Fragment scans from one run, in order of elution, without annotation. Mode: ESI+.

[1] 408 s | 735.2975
109.0953 961 | 124.8961 792 | 226.9474 829 | 284.9231 999 | 368.0290 735 | 385.1845 716 | 389.1280 792 | 502.8991 716 | 547.1010 716 | 732.8210 773

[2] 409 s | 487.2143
149.1310 725 | 216.0151 612 | 219.1151 596 | 313.3376 854 | 327.1020 854 | 370.2929 725 | 393.3640 774 | 431.1292 999 | 442.2378 677 | 470.5302 661

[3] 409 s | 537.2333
158.9637 773 | 252.0215 942 | 282.1450 754 | 311.2541 999 | 340.3577 792 | 371.1974 886 | 385.1892 754 | 417.2095 924 | 504.3375 999 | 535.3574 867

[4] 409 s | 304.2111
136.1140 301 | 145.9376 504 | 212.2449 999 | 213.2451 369 | 289.1549 116 | 302.2692 388

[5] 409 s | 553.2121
155.9618 454 | 156.9875 363 | 184.8842 363 | 186.0884 354 | 216.0853 336 | 263.1270 500 | 313.1779 999 | 401.1229 336 | 420.6844 500 | 551.3129 409

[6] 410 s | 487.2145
133.0754 738 | 135.8540 695 | 145.0781 623 | 219.1063 796 | 245.1371 623 | 260.1556 608 | 346.7803 652 | 350.6828 999 | 373.0710 768 | 383.1834 738

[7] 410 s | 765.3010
185.8875 660 | 232.8918 695 | 242.8521 678 | 250.1545 695 | 324.1642 785 | 346.7877 999 | 398.8223 731 | 409.1347 642 | 471.2039 642 | 585.3572 642

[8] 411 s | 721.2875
159.9690 944 | 164.0322 835 | 214.8262 999 | 243.9420 872 | 261.1517 745 | 324.1750 872 | 337.8801 817 | 575.2129 963 | 620.2876 745 | 693.4837 763

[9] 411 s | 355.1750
97.0456 543 | 109.0558 999 | 112.0671 842 | 122.8317 526 | 183.0088 526 | 207.1023 614 | 216.9286 859 | 303.1832 596 | 348.3014 964 | 353.3376 614

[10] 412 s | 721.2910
226.9490 654 | 277.9284 999 | 348.1231 945 | 385.1731 799 | 439.1500 745 | 474.7834 763 | 537.3870 835 | 677.3621 690 | 693.1323 708 | 719.4615 690

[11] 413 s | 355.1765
95.0309 999 | 99.0638 980 | 224.8708 352 | 237.1941 666 | 241.0782 759 | 261.9404 629 | 342.2072 592 | 343.0213 814 | 343.2425 962

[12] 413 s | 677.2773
283.1957 526 | 323.8884 513 | 365.1103 578 | 398.0000 565 | 439.2379 578 | 481.2571 999 | 513.4020 565 | 553.5630 644 | 557.1558 605 | 652.0460 565

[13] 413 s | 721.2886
167.0847 999 | 184.8903 917 | 230.9944 897 | 234.0992 978 | 244.8443 836 | 311.0764 999 | 443.2346 917 | 460.9009 897 | 660.0852 775 | 719.4940 815

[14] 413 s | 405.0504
122.0103 412 | 135.0479 508 | 183.0520 386 | 214.0509 333 | 282.0414 342 | 283.2594 421 | 321.1113 412 | 349.1048 999 | 351.1041 421 | 355.1095 491

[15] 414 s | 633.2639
107.9673 796 | 163.1029 827 | 193.0454 765 | 257.0796 999 | 284.8159 609 | 301.1419 702 | 408.2452 655 | 571.8755 687 | 582.1973 624 | 630.4052 905

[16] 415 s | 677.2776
344.1314 867 | 370.2620 735 | 371.1581 923 | 461.8152 697 | 499.3480 660 | 518.8001 792 | 527.4582 999 | 557.1833 660 | 629.1666 716 | 644.3889 735

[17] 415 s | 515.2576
115.0224 838 | 117.0170 548 | 123.0258 741 | 200.0909 532 | 255.9321 677 | 262.0851 725 | 324.6945 580 | 371.1702 564 | 513.3610 757 | 513.4196 999

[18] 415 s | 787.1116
185.1094 803 | 192.9431 731 | 243.9418 999 | 283.2021 731 | 392.1502 910 | 489.1316 803 | 514.1956 803 | 545.8212 945 | 653.0775 785 | 687.9334 874

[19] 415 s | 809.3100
365.7872 826 | 371.1664 912 | 374.2864 912 | 378.2009 847 | 385.1726 999 | 498.1790 869 | 537.3932 934 | 717.5034 847 | 733.3973 890 | 777.3497 978

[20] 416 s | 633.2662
132.9856 978 | 158.9634 978 | 228.9597 874 | 242.8548 853 | 303.1585 978 | 374.9948 895 | 439.2537 874 | 500.7984 812 | 538.4018 999 | 618.3994 874

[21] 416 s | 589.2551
107.9693 608 | 184.8912 579 | 186.8898 738 | 199.0925 594 | 224.8793 579 | 244.2245 608 | 328.8495 565 | 356.1752 710 | 385.1215 608 | 393.2212 999

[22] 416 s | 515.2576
143.0212 999 | 147.1299 461 | 163.1511 563 | 242.8424 423 | 283.2722 384 | 371.1583 487 | 372.1636 423 | 373.4433 448 | 376.1134 435 | 498.2674 461

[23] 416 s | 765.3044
213.0152 559 | 215.0742 464 | 256.1166 523 | 296.1716 511 | 325.1713 488 | 329.2395 488 | 353.2436 547 | 396.1934 999 | 426.9278 464 | 534.2995 464

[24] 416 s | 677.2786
169.8121 795 | 172.1125 943 | 197.8896 907 | 241.1210 943 | 242.9261 795 | 335.9105 833 | 371.1680 999 | 435.2667 851 | 622.3155 907 | 642.3892 943

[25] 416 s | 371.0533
189.1248 458 | 216.1815 312 | 282.2849 468 | 287.1476 333 | 324.3350 427 | 325.1426 406 | 348.3083 364 | 368.4167 999 | 368.4448 354 | 369.4120 812

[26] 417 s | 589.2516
171.0829 569 | 184.8920 999 | 219.1797 472 | 271.1909 451 | 357.1486 429 | 371.0551 451 | 475.8680 472 | 543.3920 580 | 587.3036 472 | 587.4123 440

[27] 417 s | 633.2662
103.0530 877 | 232.9220 898 | 275.1944 816 | 301.1561 999 | 302.1409 816 | 343.8471 836 | 395.2369 979 | 426.1102 898 | 427.2284 857 | 495.2425 938

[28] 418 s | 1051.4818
135.0062 89 | 226.9466 86 | 302.8505 97 | 340.9047 95 | 388.1273 95 | 405.1065 86 | 530.3784 103 | 537.3931 999 | 538.3951 367 | 539.3827 137

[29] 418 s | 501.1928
158.9635 845 | 185.0904 653 | 242.1514 672 | 252.8846 999 | 293.1449 615 | 301.2041 480 | 302.2896 807 | 318.8538 384 | 346.7837 634 | 357.1674 807

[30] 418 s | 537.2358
107.9652 856 | 175.0759 750 | 184.8914 928 | 185.8955 856 | 265.9529 785 | 311.2904 714 | 336.8088 821 | 354.7868 714 | 460.2854 999 | 535.3588 785

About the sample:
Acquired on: maXis
Preparation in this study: Compounds diluted from 10 mM DMSO stock to 10 µM in methanol; Kinetex C18 column, 7 min water-acetonitrile gradient with 0.1% formic acid; maXis qTOF, positive ESI, data-dependent MS/MS.
Run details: run type: standard; method: Bruker maXis qTOF, positive ESI, C18 reversed phase LC-MS/MS
Dataset: NIH Natural Products Library
Repository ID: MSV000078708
